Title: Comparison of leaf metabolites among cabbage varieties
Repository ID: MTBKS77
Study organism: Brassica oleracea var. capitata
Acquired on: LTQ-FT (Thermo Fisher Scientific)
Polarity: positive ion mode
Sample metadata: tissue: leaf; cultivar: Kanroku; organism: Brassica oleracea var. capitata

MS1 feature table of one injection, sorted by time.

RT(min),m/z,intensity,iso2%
22.94,962.959,2.8e4,-
22.94,683.124,2.8e4,-
22.94,635.145,1.9e4,-
22.94,142.097,1.1e4,-
22.97,716.230,5.0e4,-
22.97,266.232,4.9e4,-
22.97,643.213,2.6e4,-
22.97,681.127,2.4e4,-
22.97,660.239,2.4e4,-
22.97,914.318,2.3e4,-
22.97,224.185,1.9e4,-
22.97,249.206,1.8e4,-
22.97,810.453,9.0e3,-
22.97,376.020,7.5e3,-
22.97,306.084,6.4e3,-
22.99,355.149,3.6e4,-
22.99,612.207,2.2e4,-
23.04,382.029,2.3e4,-
23.04,1125.683,2.3e4,-
23.04,377.047,8.2e3,-
23.06,309.997,1.8e4,-
23.06,308.000,1.6e4,-
23.06,320.106,1.5e4,-
23.09,249.205,1.2e4,-
23.12,355.150,5.2e4,-
23.12,494.116,4.5e4,-
23.12,266.232,4.4e4,-
23.12,470.356,3.2e4,-
23.12,381.035,2.9e4,-
23.12,198.185,1.2e4,-
23.18,1102.619,9.1e3,-
23.18,611.213,7.1e3,-
23.21,224.185,2.0e4,-
23.25,382.028,2.2e4,-
23.28,336.106,5.1e4,-
23.28,772.250,4.5e4,-
23.28,353.134,3.9e4,-
23.28,532.166,2.4e4,-
23.28,223.498,8.5e3,-
23.31,1162.303,5.2e4,-
23.31,531.187,4.9e4,-
23.31,884.297,2.8e4,-
23.34,999.318,5.0e4,-
23.34,430.243,2.6e4,-
23.34,425.097,1.7e4,-
23.34,551.853,1.4e4,-
23.37,465.165,3.4e4,-
23.37,713.135,3.1e4,-
23.37,381.035,2.5e4,-
23.37,743.172,2.3e4,-
23.37,1118.764,9.6e3,-
23.40,336.100,2.6e4,-
23.40,353.126,2.4e4,-
23.40,944.381,2.2e4,-
23.40,1005.434,2.0e4,-
23.40,688.235,1.9e4,-
23.40,353.138,1.2e4,-
23.43,142.097,1.1e4,-
23.47,526.142,4.8e4,-
23.47,380.037,1.4e4,-
23.54,382.029,2.2e4,-
23.54,379.029,1.3e4,-
23.54,267.235,6.2e3,-
23.57,1123.595,6.5e3,-
23.60,812.418,1.3e4,-
23.60,239.212,8.6e3,-
23.63,381.035,2.9e4,-
23.63,249.206,1.8e4,-
23.63,469.339,9.5e3,-
23.66,266.232,4.2e4,-
23.66,385.160,1.4e4,-
23.66,493.116,1.3e4,-
23.66,811.904,1.2e4,-
23.66,1101.763,7.1e3,-
23.74,723.213,4.3e4,-
23.74,381.035,2.2e4,-
23.74,540.592,7.9e3,-
23.81,380.022,2.0e4,-
23.81,1101.732,8.1e3,-
23.81,1119.766,6.9e3,-
23.84,198.185,1.0e4,-
23.87,727.362,1.3e4,-
23.87,223.498,1.1e4,-
23.87,380.041,9.9e3,-
23.87,811.878,7.4e3,-
23.92,382.029,2.1e4,-
23.92,223.495,6.5e3,-
23.96,818.395,7.3e3,-
24.02,540.946,4.8e4,-
24.02,811.401,3.6e4,-
24.02,405.060,2.4e4,-
24.02,551.852,1.9e4,-
24.02,640.286,9.3e3,-
24.02,1102.623,8.6e3,-
24.02,195.088,7.9e3,-
24.02,1123.597,6.5e3,-
24.09,772.266,3.7e4,-
24.09,531.170,3.5e4,-
24.09,811.901,1.4e4,-
24.09,502.080,1.0e4,-
24.09,609.234,8.9e3,-
24.09,324.207,7.2e3,-
24.17,610.274,1.5e4,-
24.20,1147.756,1.8e4,-
24.20,540.593,9.8e3,-
24.23,474.233,2.6e4,-
24.23,391.284,1.2e4,-
24.23,207.159,6.7e3,-
24.30,1132.736,9.9e3,-
24.33,1146.752,1.9e4,-
24.33,579.269,8.9e3,-
24.41,493.117,1.7e4,-
24.41,611.275,7.6e3,-
24.44,249.206,1.8e4,-
24.44,224.185,1.7e4,-
24.44,198.185,1.2e4,-
24.44,309.997,1.1e4,-
24.47,378.039,4.5e4,-
24.50,607.264,1.3e4,-
24.50,612.291,7.9e3,-
24.56,267.236,8.1e3,-
24.61,811.919,4.4e4,-
24.61,382.029,2.0e4,-
24.61,195.087,9.7e3,-
24.64,142.097,1.3e4,-
24.68,178.035,1.2e4,-
24.68,1141.659,1.1e4,-
24.74,810.938,1.7e4,-
24.74,727.362,9.8e3,-
24.74,610.305,8.3e3,-
24.77,381.035,2.7e4,-
24.77,224.185,1.8e4,-
24.77,811.901,1.4e4,-
24.77,469.347,1.0e4,-
24.80,309.997,1.3e4,-
24.80,391.284,8.0e3,-
24.85,1495.776,1.7e4,-
24.85,1104.704,1.1e4,-
24.85,810.954,9.2e3,-
24.88,249.206,1.7e4,-
24.88,360.150,7.6e3,-
24.95,526.142,4.6e4,-
24.95,625.162,2.3e4,-
24.95,528.179,2.1e4,-
24.95,199.029,1.3e4,-
24.95,405.196,1.3e4,-
24.95,198.185,1.3e4,-
24.95,324.207,1.1e4,-
24.98,308.000,1.4e4,-
24.98,380.037,1.3e4,-
25.01,469.339,9.7e3,-
25.04,1132.740,8.9e3,-
25.09,223.499,1.1e4,-
25.12,1118.764,8.2e3,-
25.16,551.351,2.5e4,-
25.16,495.114,1.7e4,-
25.19,382.029,2.5e4,-
25.19,978.262,2.3e4,-
25.19,979.301,1.1e4,-
25.19,1102.621,9.6e3,-
25.22,381.035,2.8e4,-
25.22,308.000,1.6e4,-
25.22,199.029,1.1e4,-
25.25,142.097,1.2e4,-
25.25,609.234,9.1e3,-
25.25,198.185,8.2e3,-
25.25,540.594,7.2e3,-
25.33,810.453,1.1e4,-
25.43,382.029,2.2e4,-
25.49,380.022,2.2e4,-
25.49,818.396,7.3e3,-
25.52,707.185,2.7e4,-
25.52,224.185,1.7e4,-
25.52,143.118,9.8e3,-
25.52,611.213,8.6e3,-
25.52,540.928,7.0e3,-
25.57,1120.652,9.0e3,-
25.57,1119.768,8.2e3,-
25.57,239.212,7.9e3,-
25.57,737.196,7.7e3,-
25.61,737.228,5.0e4,-
25.64,459.306,4.8e4,-
25.64,377.046,8.4e3,-
25.64,811.878,6.7e3,-
25.67,308.000,1.6e4,-
25.67,833.518,8.7e3,-
25.71,381.035,2.6e4,-
25.74,612.289,9.4e3,-
25.79,978.324,1.4e4,-
25.79,267.236,7.9e3,-
25.79,835.534,7.0e3,-
25.95,470.357,3.0e4,-
25.95,811.902,1.3e4,-
25.95,812.418,1.2e4,-
25.95,379.043,1.0e4,-
25.98,308.000,1.5e4,-
25.98,266.228,9.3e3,-
26.02,360.150,7.4e3,-
26.05,224.185,1.7e4,-
26.08,810.373,5.2e4,-
